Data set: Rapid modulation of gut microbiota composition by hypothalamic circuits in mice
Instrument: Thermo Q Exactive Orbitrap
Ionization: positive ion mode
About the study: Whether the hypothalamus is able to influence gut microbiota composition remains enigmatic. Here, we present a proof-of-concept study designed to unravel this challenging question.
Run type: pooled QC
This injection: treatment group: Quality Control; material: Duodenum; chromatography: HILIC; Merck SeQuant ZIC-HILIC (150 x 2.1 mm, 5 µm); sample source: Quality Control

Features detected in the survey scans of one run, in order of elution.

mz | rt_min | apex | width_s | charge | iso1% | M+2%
125.1073 | 5.50 | 5.0e4 | 114 | - | - | -
171.1379 | 5.50 | 3.0e4 | 52 | - | - | -
533.3910 | 5.50 | 3.0e4 | 19 | - | - | -
137.0485 | 5.50 | 2.2e4 | 42 | - | - | -
480.2770 | 5.56 | 8.6e5 | 33 | 1 | 28 | 4
386.3260 | 5.56 | 5.9e5 | 20 | 1 | 25 | -
83.0399 | 5.56 | 2.6e5 | 16 | - | - | -
536.3239 | 5.56 | 2.3e5 | 29 | 1 | 16 | -
159.1240 | 5.56 | 1.4e5 | 16 | - | - | -
462.2662 | 5.56 | 8.2e4 | 33 | - | - | -
226.1799 | 5.56 | 7.3e4 | 26 | - | - | -
81.0493 | 5.56 | 2.8e4 | 23 | - | - | -
498.2880 | 5.61 | 7.3e5 | 33 | 1 | 28 | 4
154.1226 | 5.61 | 3.3e5 | 13 | - | - | -
245.1857 | 5.61 | 2.2e5 | 16 | - | - | -
133.3296 | 5.61 | 7.5e4 | 33 | - | - | -
214.1801 | 5.61 | 6.9e4 | 16 | - | - | -
533.3794 | 5.61 | 6.3e4 | 29 | - | - | -
204.1131 | 5.61 | 5.8e4 | 23 | - | - | -
532.9962 | 5.61 | 3.3e4 | 23 | - | - | -
216.1957 | 5.61 | 3.1e4 | 46 | - | - | -
135.0916 | 5.61 | 2.8e4 | 26 | - | - | -
152.1181 | 5.61 | 2.0e4 | 29 | - | - | -
162.1025 | 5.66 | 1.3e5 | 16 | - | - | -
87.0439 | 5.66 | 3.6e4 | 13 | - | - | -
498.3243 | 5.72 | 4.9e5 | 13 | 1 | 30 | -
104.0705 | 5.72 | 4.8e5 | 13 | - | - | -
470.3473 | 5.72 | 1.8e5 | 16 | 1 | 22 | -
392.2788 | 5.72 | 9.8e4 | 23 | 1 | 26 | -
228.1341 | 5.72 | 2.5e4 | 46 | - | - | -
77.0912 | 5.72 | 2.1e4 | 65 | - | - | -
130.1590 | 5.77 | 1.2e6 | 16 | - | - | -
102.0913 | 5.77 | 6.9e5 | 13 | - | - | -
94.0525 | 5.77 | 4.2e5 | 104 | - | - | -
150.0913 | 5.77 | 4.0e5 | 20 | - | - | -
492.1860 | 5.77 | 2.9e5 | 13 | - | - | -
83.0401 | 5.77 | 2.8e5 | 55 | - | - | -
519.3097 | 5.77 | 2.6e5 | 13 | - | - | -
410.1045 | 5.77 | 2.4e5 | 13 | - | - | -
358.2946 | 5.77 | 2.2e5 | 13 | - | - | -
356.2790 | 5.77 | 2.1e5 | 16 | 1 | 27 | -
190.0497 | 5.77 | 1.4e5 | 13 | - | - | -
593.3327 | 5.77 | 1.1e5 | 16 | - | - | -
139.1117 | 5.77 | 7.0e4 | 16 | - | - | -
196.1331 | 5.77 | 6.5e4 | 23 | - | - | -
355.2832 | 5.77 | 2.5e4 | 29 | - | - | -
192.1017 | 5.77 | 2.5e4 | 32 | - | - | -
184.1080 | 5.77 | 2.4e4 | 26 | - | - | -
244.1905 | 5.77 | 2.1e4 | 88 | - | - | -
90.0549 | 5.83 | 1.2e6 | 39 | - | - | -
67.0418 | 5.83 | 3.2e5 | 26 | - | - | -
366.2634 | 5.83 | 1.2e5 | 13 | - | - | -
442.3165 | 5.83 | 6.4e4 | 13 | - | - | -
251.0693 | 5.83 | 5.9e4 | 13 | - | - | -
133.0762 | 5.83 | 2.9e4 | 33 | - | - | -
661.3178 | 5.83 | 2.6e4 | 16 | - | - | -
187.0866 | 5.83 | 2.3e4 | 65 | - | - | -
342.2635 | 5.88 | 5.0e5 | 20 | 1 | 20 | -
548.3360 | 5.88 | 4.3e5 | 16 | 1 | 26 | -
496.2721 | 5.88 | 3.9e5 | 16 | 1 | 25 | -
534.3093 | 5.88 | 2.5e5 | 13 | - | - | -
84.0443 | 5.88 | 1.1e5 | 52 | - | - | -
264.1591 | 5.88 | 8.6e4 | 16 | - | - | -
478.2612 | 5.88 | 7.5e4 | 16 | - | - | -
132.8257 | 5.88 | 7.2e4 | 16 | - | - | -
279.1700 | 5.88 | 4.6e4 | 13 | - | - | -
517.2825 | 5.88 | 3.1e4 | 13 | - | - | -
97.0634 | 5.88 | 2.7e4 | 173 | - | - | -
182.0923 | 5.88 | 2.6e4 | 36 | - | - | -
258.2061 | 5.94 | 2.6e5 | 13 | - | - | -
382.2583 | 5.94 | 8.7e4 | 16 | - | - | -
438.3209 | 5.94 | 7.8e4 | 26 | - | - | -
187.0977 | 5.94 | 6.0e4 | 16 | - | - | -
536.2648 | 5.94 | 5.3e4 | 20 | - | - | -
81.0647 | 5.94 | 4.3e4 | 26 | - | - | -
372.2898 | 5.94 | 3.4e4 | 52 | - | - | -
100.0505 | 5.94 | 2.7e4 | 23 | - | - | -
154.0455 | 5.94 | 2.4e4 | 20 | - | - | -
195.1128 | 5.94 | 2.0e4 | 16 | - | - | -
529.2941 | 5.99 | 4.2e5 | 16 | 1 | 26 | -
414.2846 | 5.99 | 1.2e5 | 16 | - | - | -
206.0480 | 5.99 | 1.2e5 | 33 | - | - | -
330.2635 | 5.99 | 8.6e4 | 13 | - | - | -
512.2670 | 5.99 | 5.6e4 | 13 | - | - | -
210.0551 | 5.99 | 5.3e4 | 29 | - | - | -
182.0092 | 5.99 | 2.3e4 | 49 | - | - | -
105.0446 | 5.99 | 2.0e4 | 29 | - | - | -
506.2780 | 6.05 | 1.2e6 | 13 | - | - | -
190.0974 | 6.05 | 2.8e5 | 16 | - | - | -
408.3104 | 6.05 | 2.7e5 | 36 | - | - | -
141.1134 | 6.05 | 1.8e5 | 20 | - | - | -
66.0340 | 6.05 | 1.6e5 | 78 | - | - | -
228.1592 | 6.05 | 1.2e5 | 42 | - | - | -
340.2477 | 6.05 | 9.8e4 | 16 | - | - | -
145.0971 | 6.05 | 7.6e4 | 13 | - | - | -
151.0965 | 6.05 | 5.7e4 | 42 | - | - | -
328.2479 | 6.05 | 5.3e4 | 16 | - | - | -
182.0811 | 6.05 | 5.3e4 | 23 | - | - | -
130.0611 | 6.05 | 4.5e4 | 16 | - | - | -
130.1226 | 6.05 | 4.4e4 | 46 | - | - | -
